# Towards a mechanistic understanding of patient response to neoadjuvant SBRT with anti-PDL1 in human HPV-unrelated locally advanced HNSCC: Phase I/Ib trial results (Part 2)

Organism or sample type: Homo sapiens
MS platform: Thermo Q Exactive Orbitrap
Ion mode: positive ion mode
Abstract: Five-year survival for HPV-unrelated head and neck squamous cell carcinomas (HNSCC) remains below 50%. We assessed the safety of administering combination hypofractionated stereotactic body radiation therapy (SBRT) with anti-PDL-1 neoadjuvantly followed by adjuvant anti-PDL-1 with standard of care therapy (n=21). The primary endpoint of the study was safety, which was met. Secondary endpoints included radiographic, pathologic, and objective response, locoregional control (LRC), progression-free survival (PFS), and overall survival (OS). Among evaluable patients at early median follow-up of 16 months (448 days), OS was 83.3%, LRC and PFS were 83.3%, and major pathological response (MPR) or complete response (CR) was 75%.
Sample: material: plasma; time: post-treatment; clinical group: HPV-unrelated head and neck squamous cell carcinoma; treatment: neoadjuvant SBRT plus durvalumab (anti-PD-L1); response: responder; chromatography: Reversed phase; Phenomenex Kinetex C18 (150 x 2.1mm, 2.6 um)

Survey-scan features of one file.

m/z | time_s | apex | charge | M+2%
217.979 | 220 | 1.0e4 | - | -
516.305 | 220 | 2.9e3 | - | -
741.526 | 220 | 2.2e3 | - | -
162.128 | 220 | 1.7e3 | - | -
140.107 | 220 | 1.6e3 | - | -
256.263 | 220 | 1.5e3 | - | -
252.195 | 220 | 1.4e3 | - | -
110.522 | 220 | 1.7e3 | - | -
81.045 | 221 | 1.6e5 | 1 | -
113.071 | 221 | 1.1e5 | - | -
140.082 | 221 | 7.9e4 | 1 | -
88.112 | 221 | 5.0e4 | - | -
100.063 | 221 | 3.1e4 | - | -
179.093 | 221 | 2.6e4 | - | -
71.060 | 221 | 1.6e4 | - | -
100.039 | 221 | 5.2e3 | - | -
121.063 | 221 | 3.1e3 | - | -
126.066 | 221 | 2.9e3 | - | -
87.055 | 221 | 2.9e3 | - | -
601.283 | 221 | 2.1e3 | - | -
201.073 | 221 | 1.8e3 | - | -
908.510 | 221 | 1.6e3 | - | -
99.055 | 222 | 6.2e4 | - | -
163.098 | 222 | 3.6e4 | - | -
85.040 | 222 | 3.1e4 | - | -
98.071 | 222 | 3.0e4 | - | -
122.071 | 222 | 2.5e4 | - | -
138.066 | 222 | 2.3e4 | - | -
136.087 | 222 | 2.3e4 | - | -
124.051 | 222 | 1.8e4 | - | -
110.071 | 222 | 1.4e4 | - | -
161.082 | 222 | 1.0e4 | - | -
120.056 | 222 | 1.0e4 | - | -
152.082 | 222 | 9.3e3 | - | -
149.082 | 222 | 9.3e3 | - | -
72.068 | 222 | 9.3e3 | - | -
68.050 | 222 | 9.0e3 | - | -
88.068 | 222 | 8.9e3 | - | -
108.056 | 222 | 8.7e3 | - | -
175.098 | 222 | 8.0e3 | - | -
85.076 | 222 | 7.3e3 | - | -
137.082 | 222 | 7.1e3 | - | -
109.076 | 222 | 6.7e3 | - | -
148.087 | 222 | 6.2e3 | - | -
165.077 | 222 | 5.9e3 | - | -
218.104 | 222 | 5.8e3 | - | -
188.093 | 222 | 4.8e3 | - | -
154.097 | 222 | 4.7e3 | - | -
135.079 | 222 | 4.6e3 | - | -
167.093 | 222 | 4.5e3 | - | -
76.039 | 222 | 4.3e3 | - | -
206.104 | 222 | 4.2e3 | - | -
132.055 | 222 | 4.2e3 | - | -
160.074 | 222 | 4.0e3 | - | -
150.066 | 222 | 3.9e3 | - | -
147.066 | 222 | 3.6e3 | - | -
226.216 | 222 | 3.2e3 | - | -
202.109 | 222 | 2.8e3 | - | -
796.076 | 222 | 2.7e3 | - | -
129.066 | 222 | 2.7e3 | - | -
153.090 | 222 | 2.5e3 | - | -
177.113 | 222 | 2.4e3 | - | -
132.102 | 222 | 2.2e3 | - | -
130.533 | 222 | 2.2e3 | - | -
107.967 | 222 | 3.8e4 | - | -
179.933 | 222 | 1.4e4 | - | -
90.072 | 222 | 6.8e3 | - | -
106.001 | 222 | 5.3e3 | - | -
123.092 | 222 | 5.0e3 | - | -
164.998 | 222 | 3.3e3 | - | -
206.952 | 222 | 2.9e3 | - | -
289.887 | 222 | 2.1e3 | - | -
585.270 | 223 | 1.9e5 | 1 | 9
121.974 | 223 | 8.6e4 | - | -
584.262 | 223 | 3.9e4 | - | -
138.906 | 223 | 3.5e4 | - | -
123.971 | 223 | 2.4e4 | - | -
140.904 | 223 | 2.4e4 | - | -
607.252 | 223 | 2.2e4 | 1 | -
196.865 | 223 | 1.8e4 | - | -
198.862 | 223 | 1.6e4 | - | -
181.930 | 223 | 1.0e4 | - | -
236.998 | 223 | 9.5e3 | - | -
163.001 | 223 | 8.6e3 | - | -
758.221 | 223 | 8.6e3 | 1 | -
604.311 | 223 | 8.2e3 | - | -
139.915 | 223 | 6.7e3 | - | -
200.859 | 223 | 5.0e3 | - | -
130.095 | 223 | 4.2e3 | - | -
841.528 | 223 | 3.2e3 | - | -
221.870 | 223 | 2.8e3 | - | -
316.776 | 223 | 2.7e3 | - | -
324.808 | 223 | 2.0e3 | - | -
629.234 | 223 | 5.6e4 | 1 | -
185.115 | 223 | 1.8e4 | - | -
299.138 | 223 | 1.7e4 | - | -
281.164 | 223 | 1.5e4 | - | -
256.820 | 223 | 1.1e4 | - | -
651.215 | 223 | 7.3e3 | - | -
866.540 | 223 | 5.8e3 | - | -
